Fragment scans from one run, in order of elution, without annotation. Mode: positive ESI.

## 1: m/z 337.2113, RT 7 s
59.0608 / 100,
279.0845 / 6,
216.9426 / 3

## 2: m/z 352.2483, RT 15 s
74.0978 / 100,
352.2449 / 77,
279.0944 / 8,
88.1147 / 4,
59.0641 / 4,
335.1747 / 4,
311.1470 / 4,
274.9355 / 4,
333.9610 / 3,
149.0217 / 3,
335.2813 / 3,
335.2106 / 3,
317.1667 / 3,
310.9180 / 3,
265.1405 / 2,
250.0041 / 2,
292.0537 / 2,
269.1371 / 2,
269.1649 / 2

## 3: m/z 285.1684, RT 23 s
134.9975 / 100,
203.0578 / 93,
202.9629 / 89,
225.0350 / 46,
155.0262 / 45,
203.0220 / 34,
224.0557 / 34,
142.0814 / 32,
120.9607 / 30,
229.0972 / 24,
203.0951 / 22,
226.9794 / 17,
201.1165 / 17,
104.9883 / 16,
267.1731 / 15,
182.0480 / 13,
164.9920 / 12,
120.9825 / 12,
59.0599 / 11,
100.0359 / 11,
107.9636 / 11,
139.0402 / 9,
243.9319 / 9,
250.1812 / 8,
168.0727 / 7,
166.0566 / 7,
268.1479 / 6,
105.0257 / 5,
224.9989 / 5,
165.0716 / 4,
217.0062 / 4

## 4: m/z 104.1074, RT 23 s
104.1049 / 100,
60.0811 / 28,
58.0661 / 16,
59.0753 / 2

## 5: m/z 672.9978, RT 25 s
344.9835 / 100,
672.9931 / 63,
508.9911 / 41,
262.9813 / 31,
590.9929 / 19,
509.0118 / 18,
426.9844 / 12,
531.1155 / 4,
610.9694 / 3,
299.0107 / 3,
515.0037 / 3,
508.9486 / 3,
427.0041 / 3,
530.9041 / 2

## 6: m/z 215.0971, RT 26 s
154.9771 / 100,
113.9507 / 72,
155.9951 / 35,
173.1284 / 31,
102.1314 / 28,
174.0123 / 25,
69.9653 / 18,
155.1079 / 16,
141.0892 / 15,
131.9575 / 14,
81.0727 / 11,
131.0826 / 11,
114.0933 / 10,
173.1357 / 8,
131.0964 / 7,
89.0358 / 6

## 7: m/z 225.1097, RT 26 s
225.1086 / 100,
207.0997 / 11,
207.1296 / 11,
73.0672 / 7,
208.1612 / 6,
124.0243 / 6,
74.0678 / 5,
164.9987 / 5,
184.0778 / 3,
183.1070 / 3,
101.0103 / 2,
165.0471 / 2,
140.0876 / 2,
143.0519 / 2,
77.0403 / 2,
164.9646 / 1,
142.9376 / 1

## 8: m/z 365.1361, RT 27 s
365.1356 / 100,
282.9354 / 3,
222.9665 / 3,
320.2845 / 3,
319.2144 / 3,
282.9484 / 3,
282.9653 / 3,
149.0262 / 2,
346.9298 / 2,
305.2490 / 2,
302.8900 / 2,
283.1365 / 2,
282.1595 / 2,
260.9495 / 1,
88.1098 / 1,
104.9952 / 1,
147.0495 / 1,
320.9719 / 1,
305.1035 / 1,
264.1294 / 1,
261.0350 / 1,
243.0976 / 1,
59.0630 / 1,
282.9799 / 1,
186.9930 / 1,
320.2989 / 1,
304.9420 / 1,
286.9737 / 1

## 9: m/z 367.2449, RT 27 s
88.1128 / 100,
89.1154 / 33,
322.3085 / 10,
301.1396 / 9,
88.0766 / 4,
349.2669 / 4,
307.1124 / 4,
280.1005 / 3,
263.0130 / 2,
350.2686 / 2

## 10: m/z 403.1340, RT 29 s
403.1368 / 100,
373.0917 / 52,
388.1198 / 14,
387.1796 / 13,
283.1187 / 5,
280.9235 / 5,
119.0493 / 4,
301.0745 / 4,
342.9529 / 4,
211.0238 / 4,
355.0781 / 4,
330.0639 / 4,
301.1380 / 3,
342.1072 / 3,
299.0018 / 3,
358.0711 / 2,
329.0623 / 2,
258.0442 / 2,
343.1653 / 2,
320.9191 / 2,
298.9642 / 2,
296.9470 / 2,
282.9723 / 2,
265.1077 / 2,
313.0739 / 2,
302.1942 / 1,
183.0346 / 1,
59.0626 / 1,
244.9852 / 1,
216.9832 / 1,
359.1191 / 1,
256.9567 / 1,
194.9230 / 1,
345.0910 / 1,
320.9330 / 1,
178.8937 / 1

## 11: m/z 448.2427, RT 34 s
448.2423 / 100,
431.1966 / 11,
59.0628 / 11,
413.2168 / 7,
297.1324 / 7,
133.0653 / 6,
105.0694 / 6,
297.1462 / 4,
387.1873 / 4,
413.1709 / 3,
431.2205 / 3,
267.1213 / 2,
121.0739 / 2,
60.0602 / 2,
60.0674 / 2,
279.1133 / 1,
119.0892 / 1,
60.0844 / 1,
155.0650 / 1

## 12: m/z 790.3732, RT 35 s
387.1791 / 100,
404.2077 / 57,
790.3793 / 33,
267.1219 / 9,
105.0695 / 5,
369.1666 / 3

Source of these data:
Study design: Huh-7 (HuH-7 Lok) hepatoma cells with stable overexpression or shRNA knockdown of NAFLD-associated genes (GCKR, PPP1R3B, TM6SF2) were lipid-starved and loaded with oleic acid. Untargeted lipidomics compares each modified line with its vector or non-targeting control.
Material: lipid standard mixture
Method: positive mode QTOF lipidomics
Run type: standard
Study: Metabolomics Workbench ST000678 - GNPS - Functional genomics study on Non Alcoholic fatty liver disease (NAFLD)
